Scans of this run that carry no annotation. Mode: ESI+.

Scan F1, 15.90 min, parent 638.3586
184.072 = 100; 497.307 = 20; 582.327 = 11; 453.343 = 8; 185.026 = 6; 104.089 = 6; 532.304 = 6; 268.025 = 6; 426.241 = 6; 507.079 = 5; 86.100 = 5; 186.028 = 5; 525.249 = 5; 109.094 = 4; 506.217 = 4; 420.239 = 4; 526.563 = 3

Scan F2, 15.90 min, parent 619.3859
88.066 = 100; 142.053 = 58; 184.051 = 56; 143.053 = 30; 89.064 = 26; 104.037 = 22; 144.086 = 13; 305.862 = 11; 479.246 = 10; 133.063 = 10; 119.062 = 9; 366.117 = 8; 364.180 = 7; 365.205 = 7; 492.248 = 6; 320.393 = 6; 86.020 = 6; 225.927 = 6

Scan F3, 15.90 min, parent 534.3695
104.142 = 100; 475.291 = 40; 86.081 = 14; 184.151 = 13; 363.202 = 7; 119.088 = 6; 120.099 = 6; 59.962 = 3

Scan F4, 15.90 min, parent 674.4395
184.015 = 100; 185.078 = 16; 186.036 = 7; 86.116 = 4

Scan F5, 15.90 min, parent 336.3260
281.142 = 100; 225.070 = 16; 56.946 = 6; 95.071 = 6; 109.147 = 5; 97.103 = 5; 68.954 = 4; 81.023 = 4; 123.073 = 4; 320.286 = 4; 83.093 = 4

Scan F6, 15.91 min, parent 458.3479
315.173 = 100; 164.984 = 87; 89.023 = 78; 133.092 = 77; 121.106 = 57; 203.087 = 43; 328.981 = 39; 291.215 = 37; 441.351 = 33; 71.059 = 31; 127.017 = 30; 177.076 = 26; 247.223 = 25; 85.032 = 24; 209.036 = 24; 57.005 = 16; 180.990 = 16; 283.302 = 13

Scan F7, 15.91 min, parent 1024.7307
184.037 = 100; 496.403 = 25; 529.445 = 8; 478.353 = 7; 86.078 = 5

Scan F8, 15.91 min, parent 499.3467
184.133 = 100; 186.075 = 81; 185.108 = 69; 481.399 = 36; 187.065 = 20; 159.091 = 7; 379.318 = 4; 316.327 = 4; 314.312 = 4; 479.266 = 3; 260.099 = 3

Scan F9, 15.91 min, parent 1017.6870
184.105 = 100; 496.371 = 25; 522.381 = 9; 478.407 = 7; 86.063 = 5

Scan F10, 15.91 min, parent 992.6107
184.066 = 100; 104.124 = 86; 498.344 = 52; 497.400 = 49; 185.106 = 31; 499.353 = 27; 496.454 = 25; 105.119 = 25; 186.098 = 17; 479.389 = 14; 480.373 = 12; 86.060 = 9; 478.409 = 7; 106.127 = 5; 481.316 = 5

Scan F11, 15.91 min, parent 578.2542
322.043 = 100; 267.961 = 77; 262.999 = 35; 86.080 = 26; 283.980 = 21; 507.258 = 17; 102.069 = 12; 525.245 = 11; 294.064 = 7; 466.198 = 7; 490.288 = 5; 159.024 = 5; 488.099 = 5; 530.280 = 4; 184.028 = 4; 269.956 = 4; 424.252 = 3; 208.925 = 3

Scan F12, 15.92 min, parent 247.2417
122.081 = 100; 121.148 = 88; 81.022 = 72; 136.078 = 69; 95.033 = 68; 107.051 = 52; 79.056 = 45; 93.082 = 39; 150.025 = 36; 66.971 = 35; 93.973 = 29; 108.083 = 23; 68.034 = 20; 54.951 = 20; 56.975 = 20; 82.015 = 20; 192.041 = 18; 110.124 = 18

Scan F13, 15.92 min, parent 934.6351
104.087 = 100; 934.645 = 71; 228.127 = 46; 184.001 = 37; 105.060 = 25; 314.243 = 21; 459.219 = 20; 542.192 = 19; 478.253 = 17; 664.391 = 16; 307.945 = 15; 621.300 = 15; 622.351 = 14; 518.241 = 13; 106.024 = 11; 184.962 = 11; 604.543 = 11; 315.376 = 10

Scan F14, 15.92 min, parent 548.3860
119.096 = 100; 133.091 = 16; 263.091 = 11; 184.080 = 8; 104.079 = 6; 548.378 = 5; 531.334 = 4

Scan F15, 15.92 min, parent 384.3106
227.157 = 100; 121.050 = 96; 165.006 = 79; 85.036 = 48; 71.070 = 39; 89.045 = 35; 133.008 = 23; 57.015 = 21; 135.023 = 14; 139.042 = 12; 102.095 = 11; 208.955 = 10; 117.049 = 9; 147.017 = 8; 97.032 = 8; 253.062 = 8; 98.120 = 7; 366.101 = 7

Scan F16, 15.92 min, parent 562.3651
88.124 = 100; 267.969 = 29; 293.924 = 27; 426.277 = 24; 532.283 = 16; 525.269 = 14; 473.163 = 14; 507.267 = 13; 102.095 = 13; 119.047 = 11; 506.243 = 11; 306.078 = 7; 89.013 = 6; 488.290 = 5; 413.243 = 5; 490.331 = 4; 323.651 = 4; 324.001 = 4

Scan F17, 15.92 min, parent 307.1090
252.031 = 100; 251.021 = 37; 57.012 = 17; 57.923 = 6

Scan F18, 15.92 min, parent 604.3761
74.074 = 100; 119.037 = 27; 133.033 = 10; 89.029 = 5; 263.121 = 5; 267.953 = 4; 305.339 = 4

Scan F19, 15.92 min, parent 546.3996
184.043 = 100; 104.137 = 80; 546.400 = 32; 528.377 = 17; 86.102 = 8

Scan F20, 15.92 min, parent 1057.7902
184.118 = 100; 86.080 = 40; 268.967 = 18; 426.256 = 16; 645.551 = 16; 562.026 = 15; 490.040 = 15; 507.243 = 15; 518.165 = 13; 564.206 = 12; 533.161 = 11; 474.146 = 10; 508.452 = 10; 597.305 = 10; 417.895 = 9; 323.904 = 9; 308.036 = 8; 324.246 = 7

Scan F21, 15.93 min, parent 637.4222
184.071 = 100; 581.254 = 26; 185.040 = 17; 525.263 = 11; 469.229 = 5; 87.071 = 4; 419.223 = 4; 86.013 = 4

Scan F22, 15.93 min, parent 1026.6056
184.075 = 100; 104.126 = 34; 185.081 = 21; 496.433 = 14; 497.373 = 12; 498.381 = 9; 479.342 = 6; 530.492 = 5; 185.969 = 4; 478.318 = 4; 125.065 = 3

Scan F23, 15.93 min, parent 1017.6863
184.107 = 100; 104.135 = 27; 185.067 = 18; 496.343 = 14; 497.369 = 12; 498.389 = 9; 86.079 = 6; 186.089 = 5; 523.437 = 4; 524.391 = 4; 105.075 = 4; 478.397 = 4

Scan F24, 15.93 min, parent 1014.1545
459.295 = 100; 104.083 = 88; 460.216 = 55; 518.351 = 38; 519.334 = 19; 146.936 = 9; 313.337 = 7; 105.125 = 6

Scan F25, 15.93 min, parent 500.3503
186.065 = 100; 184.090 = 76; 105.094 = 66; 185.057 = 62; 187.047 = 42; 482.414 = 40; 106.071 = 32; 159.019 = 18; 86.115 = 14; 188.046 = 12; 380.264 = 11; 87.043 = 9; 107.100 = 8; 480.360 = 6; 160.027 = 5; 306.311 = 5; 59.941 = 5; 315.271 = 5

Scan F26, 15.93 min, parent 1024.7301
184.100 = 100; 104.123 = 36; 496.343 = 25; 528.302 = 14; 478.449 = 7; 86.076 = 4; 510.573 = 4; 469.108 = 3

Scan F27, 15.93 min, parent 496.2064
313.315 = 100; 106.128 = 93; 184.066 = 45; 258.177 = 42; 88.948 = 23; 86.949 = 18; 125.908 = 9; 419.268 = 5; 99.959 = 5; 240.118 = 4; 99.001 = 4

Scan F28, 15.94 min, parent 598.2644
496.254 = 100; 552.269 = 90; 282.053 = 90; 184.034 = 34; 314.012 = 31; 104.015 = 26; 272.063 = 19; 255.012 = 15; 255.983 = 12; 300.020 = 10; 330.002 = 10; 493.273 = 10; 324.154 = 9; 478.337 = 8; 284.129 = 8; 295.936 = 6; 522.140 = 6; 89.009 = 5

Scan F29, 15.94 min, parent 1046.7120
459.280 = 100; 492.340 = 89; 551.393 = 65; 146.990 = 43; 346.359 = 35; 518.388 = 28; 379.053 = 8; 313.369 = 5; 675.317 = 5; 460.085 = 3

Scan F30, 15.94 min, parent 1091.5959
184.036 = 100; 496.421 = 70; 104.111 = 42; 478.420 = 15; 86.122 = 7; 184.934 = 6; 596.265 = 5; 595.431 = 4; 496.026 = 4; 497.328 = 3

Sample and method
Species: Homo sapiens
MS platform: Orbitrap Eclipse
Method: MS/MS in quadrupole linear ion trap
Material: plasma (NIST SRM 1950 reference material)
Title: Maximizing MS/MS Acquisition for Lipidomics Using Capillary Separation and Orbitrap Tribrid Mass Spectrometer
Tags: lipidomics, nanoLC, tribrid instrument
